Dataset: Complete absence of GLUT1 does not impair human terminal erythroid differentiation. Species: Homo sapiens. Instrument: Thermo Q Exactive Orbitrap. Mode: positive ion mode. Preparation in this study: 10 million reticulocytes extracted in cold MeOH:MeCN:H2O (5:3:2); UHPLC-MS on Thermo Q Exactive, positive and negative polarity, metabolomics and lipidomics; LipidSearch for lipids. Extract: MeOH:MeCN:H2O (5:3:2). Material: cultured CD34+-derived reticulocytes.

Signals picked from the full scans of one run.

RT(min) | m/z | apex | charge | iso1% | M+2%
0.74 | 317.196 | 4.8e4 | - | - | -
0.74 | 224.063 | 2.3e4 | - | - | -
0.74 | 185.979 | 2.2e4 | - | - | -
0.74 | 291.907 | 2.1e4 | - | - | -
0.74 | 741.195 | 1.7e4 | - | - | -
0.74 | 168.983 | 1.6e4 | - | - | -
0.74 | 144.138 | 1.2e4 | - | - | -
0.75 | 182.029 | 8.4e4 | - | - | -
0.75 | 136.931 | 3.4e4 | - | - | -
0.75 | 229.907 | 3.4e4 | - | - | -
0.75 | 177.958 | 2.9e4 | - | - | -
0.75 | 272.862 | 2.3e4 | - | - | -
0.75 | 99.092 | 2.2e4 | - | - | -
0.75 | 231.011 | 2.2e4 | - | - | -
0.75 | 115.958 | 1.5e4 | - | - | -
0.75 | 141.002 | 1.4e4 | - | - | -
0.76 | 88.076 | 1.4e5 | - | - | -
0.76 | 159.013 | 5.6e4 | - | - | -
0.76 | 106.087 | 4.3e4 | - | - | -
0.76 | 90.092 | 4.2e4 | - | - | -
0.76 | 142.111 | 3.7e4 | - | - | -
0.76 | 133.930 | 2.6e4 | - | - | -
0.76 | 89.072 | 2.5e4 | - | - | -
0.76 | 224.948 | 2.1e4 | - | - | -
0.77 | 179.990 | 2.0e4 | - | - | -
0.77 | 228.899 | 1.4e4 | - | - | -
0.77 | 71.061 | 4.8e4 | - | - | -
0.77 | 128.071 | 1.9e4 | - | - | -
0.77 | 234.957 | 1.6e4 | - | - | -
0.77 | 250.880 | 1.5e4 | - | - | -
0.78 | 208.982 | 1.0e4 | - | - | -
0.79 | 311.090 | 4.1e4 | - | - | -
0.79 | 290.080 | 2.3e4 | - | - | -
0.79 | 188.880 | 1.7e4 | - | - | -
0.79 | 459.987 | 1.7e4 | - | - | -
0.79 | 180.052 | 1.6e4 | - | - | -
0.79 | 100.022 | 1.6e4 | - | - | -
0.79 | 595.136 | 1.5e4 | - | - | -
0.79 | 174.957 | 1.3e4 | - | - | -
0.79 | 143.070 | 1.3e4 | - | - | -
0.79 | 280.163 | 1.1e4 | - | - | -
0.79 | 72.045 | 5.1e4 | - | - | -
0.79 | 234.097 | 2.9e4 | - | - | -
0.79 | 76.023 | 2.1e4 | - | - | -
0.79 | 362.010 | 2.1e4 | - | - | -
0.79 | 181.044 | 1.6e4 | - | - | -
0.79 | 195.930 | 1.5e4 | - | - | -
0.79 | 245.059 | 1.5e4 | - | - | -
0.80 | 636.144 | 9.0e4 | - | - | -
0.80 | 651.115 | 6.9e4 | 1 | 32 | -
0.80 | 233.059 | 5.4e4 | - | - | -
0.80 | 149.133 | 3.5e4 | - | - | -
0.80 | 263.131 | 3.2e4 | - | - | -
0.80 | 115.087 | 3.1e4 | - | - | -
0.80 | 144.982 | 2.3e4 | - | - | -
0.80 | 97.077 | 2.2e4 | - | - | -
0.80 | 91.505 | 2.0e4 | - | - | -
0.80 | 116.017 | 1.8e4 | - | - | -
0.80 | 129.935 | 1.8e4 | - | - | -
0.80 | 117.055 | 1.3e4 | - | - | -
0.80 | 115.039 | 1.2e4 | - | - | -
0.81 | 172.977 | 1.6e5 | - | - | -
0.81 | 133.927 | 7.2e4 | - | - | -
0.81 | 251.069 | 4.8e4 | - | - | -
0.81 | 174.953 | 3.4e4 | - | - | -
0.81 | 143.034 | 3.3e4 | - | - | -
0.81 | 352.117 | 2.3e4 | - | - | -
0.81 | 90.009 | 2.2e4 | - | - | -
0.81 | 142.032 | 2.0e4 | - | - | -
0.81 | 366.132 | 1.5e4 | - | - | -
0.81 | 174.051 | 1.5e4 | - | - | -
0.81 | 243.084 | 1.2e4 | - | - | -
0.81 | 344.091 | 3.3e4 | - | - | -
0.81 | 256.080 | 2.2e4 | - | - | -
0.81 | 88.510 | 1.8e4 | - | - | -
0.81 | 232.944 | 1.5e4 | - | - | -
0.81 | 238.071 | 1.3e4 | - | - | -
0.81 | 133.032 | 1.3e4 | - | - | -
0.82 | 144.997 | 6.2e4 | - | - | -
0.82 | 326.056 | 4.4e4 | - | - | -
0.82 | 269.567 | 4.4e4 | - | - | -
0.82 | 637.136 | 3.3e4 | - | - | -
0.82 | 278.573 | 2.7e4 | - | - | -
0.82 | 349.118 | 2.5e4 | - | - | -
0.82 | 99.014 | 2.4e4 | - | - | -
0.82 | 339.056 | 1.5e4 | - | - | -
0.82 | 234.933 | 1.4e4 | - | - | -
0.82 | 84.064 | 1.3e4 | - | - | -
0.83 | 131.930 | 2.4e5 | - | - | -
0.83 | 223.064 | 1.4e5 | - | - | -
0.83 | 193.930 | 1.4e5 | - | - | -
0.83 | 371.101 | 1.2e5 | - | - | -
0.83 | 484.116 | 9.9e4 | 1 | 20 | -
0.83 | 168.013 | 8.4e4 | - | - | -
0.83 | 334.043 | 7.9e4 | 2 | 26 | -
0.83 | 275.567 | 7.6e4 | 2 | 19 | -
0.83 | 275.106 | 7.4e4 | 1 | 24 | -
0.83 | 298.570 | 7.1e4 | 2 | 21 | -
0.83 | 149.940 | 6.3e4 | - | - | -
0.83 | 356.076 | 5.5e4 | - | - | -
0.83 | 340.080 | 3.4e4 | - | - | -
0.83 | 242.562 | 3.3e4 | - | - | -
0.83 | 223.116 | 3.1e4 | - | - | -
0.83 | 319.062 | 2.8e4 | - | - | -
0.83 | 240.123 | 2.7e4 | - | - | -
0.83 | 470.144 | 2.7e4 | - | - | -
0.83 | 154.982 | 2.5e4 | - | - | -
0.83 | 171.026 | 2.5e4 | - | - | -
0.83 | 231.043 | 2.4e4 | - | - | -
0.83 | 658.126 | 2.4e4 | - | - | -
0.83 | 211.940 | 2.4e4 | - | - | -
0.83 | 358.047 | 2.2e4 | - | - | -
0.83 | 538.127 | 2.2e4 | - | - | -
0.83 | 667.078 | 2.1e4 | - | - | -
0.83 | 126.987 | 2.0e4 | - | - | -
0.83 | 225.060 | 1.8e4 | - | - | -
0.83 | 237.221 | 1.7e4 | - | - | -
0.83 | 335.043 | 1.7e4 | - | - | -
0.83 | 248.149 | 1.7e4 | - | - | -
0.83 | 107.071 | 1.6e4 | - | - | -
0.83 | 409.084 | 1.6e4 | - | - | -
0.83 | 131.034 | 1.5e4 | - | - | -
0.83 | 97.102 | 1.4e4 | - | - | -
0.83 | 174.991 | 1.2e4 | - | - | -
0.83 | 233.982 | 1.2e4 | - | - | -
0.83 | 320.091 | 8.3e4 | - | - | -
0.83 | 151.937 | 2.4e4 | - | - | -
0.83 | 318.067 | 2.0e4 | - | - | -
0.83 | 359.106 | 1.9e4 | - | - | -
0.83 | 200.954 | 1.9e4 | - | - | -
0.83 | 129.139 | 1.4e4 | - | - | -
0.83 | 135.003 | 1.4e4 | - | - | -
0.83 | 191.048 | 1.4e4 | - | - | -
0.83 | 85.048 | 1.3e4 | - | - | -
0.84 | 137.132 | 1.2e4 | - | - | -
0.84 | 667.176 | 1.1e4 | - | - | -
0.85 | 84.056 | 6.3e4 | - | - | -
0.85 | 273.091 | 4.7e4 | - | - | -
0.85 | 388.109 | 3.5e4 | 2 | 47 | -
0.85 | 342.073 | 2.6e4 | - | - | -
0.85 | 172.992 | 2.3e4 | - | - | -
0.85 | 142.967 | 2.0e4 | - | - | -
0.85 | 218.067 | 1.8e4 | - | - | -
0.85 | 238.928 | 1.7e4 | - | - | -
0.85 | 203.184 | 1.7e4 | - | - | -
0.85 | 158.081 | 1.6e4 | - | - | -
0.85 | 290.949 | 1.5e4 | - | - | -
0.85 | 195.099 | 1.3e4 | - | - | -
0.85 | 196.008 | 1.1e4 | - | - | -
0.85 | 179.093 | 6.8e4 | - | - | -
0.85 | 445.120 | 3.6e4 | - | - | -
0.85 | 210.933 | 1.8e4 | - | - | -
0.85 | 424.102 | 1.4e4 | - | - | -
0.86 | 215.016 | 6.1e4 | - | - | -
0.86 | 88.084 | 4.7e4 | - | - | -
0.86 | 389.111 | 1.8e4 | - | - | -
0.86 | 235.169 | 1.8e4 | - | - | -
0.86 | 210.061 | 1.5e4 | - | - | -
0.86 | 129.018 | 1.3e4 | - | - | -
0.86 | 236.998 | 1.1e4 | - | - | -
0.86 | 208.982 | 9.6e3 | - | - | -
0.87 | 372.545 | 3.5e4 | - | - | -
0.87 | 112.972 | 1.7e4 | - | - | -
0.87 | 140.966 | 1.1e4 | - | - | -
0.88 | 157.086 | 1.1e4 | - | - | -
0.89 | 130.982 | 5.3e4 | - | - | -
0.89 | 154.942 | 2.5e4 | - | - | -
0.89 | 229.975 | 1.4e4 | - | - | -
0.89 | 116.977 | 9.0e3 | - | - | -
0.89 | 213.185 | 8.4e3 | - | - | -
0.90 | 153.998 | 9.6e4 | - | - | -
0.90 | 113.116 | 1.7e4 | - | - | -
0.90 | 136.076 | 7.6e4 | - | - | -
0.90 | 165.055 | 5.9e4 | - | - | -
0.90 | 158.977 | 1.5e4 | - | - | -
0.90 | 109.076 | 1.4e4 | - | - | -
0.90 | 206.067 | 1.1e4 | - | - | -
0.90 | 560.079 | 9.2e3 | - | - | -
0.91 | 182.081 | 1.3e5 | - | - | -
0.93 | 147.044 | 1.7e4 | - | - | -
0.94 | 122.072 | 3.2e4 | - | - | -
0.94 | 183.102 | 1.2e4 | - | - | -
0.94 | 103.040 | 9.1e3 | - | - | -
0.95 | 257.247 | 1.4e4 | - | - | -
0.95 | 268.104 | 1.4e4 | - | - | -
0.95 | 215.912 | 1.0e4 | - | - | -
0.95 | 182.118 | 8.8e3 | - | - | -
0.95 | 464.130 | 8.4e3 | - | - | -
0.96 | 336.104 | 1.4e4 | - | - | -
0.96 | 213.160 | 1.1e4 | - | - | -
0.96 | 340.559 | 1.1e4 | - | - | -
0.96 | 96.045 | 1.0e4 | - | - | -
0.96 | 87.506 | 9.3e3 | - | - | -
0.96 | 113.035 | 8.1e3 | - | - | -
0.96 | 137.060 | 7.8e3 | - | - | -
0.96 | 100.040 | 1.4e5 | - | - | -
0.96 | 75.056 | 5.4e4 | - | - | -
0.96 | 87.092 | 4.2e4 | - | - | -
0.96 | 117.066 | 2.8e4 | - | - | -
0.96 | 250.038 | 2.5e4 | - | - | -
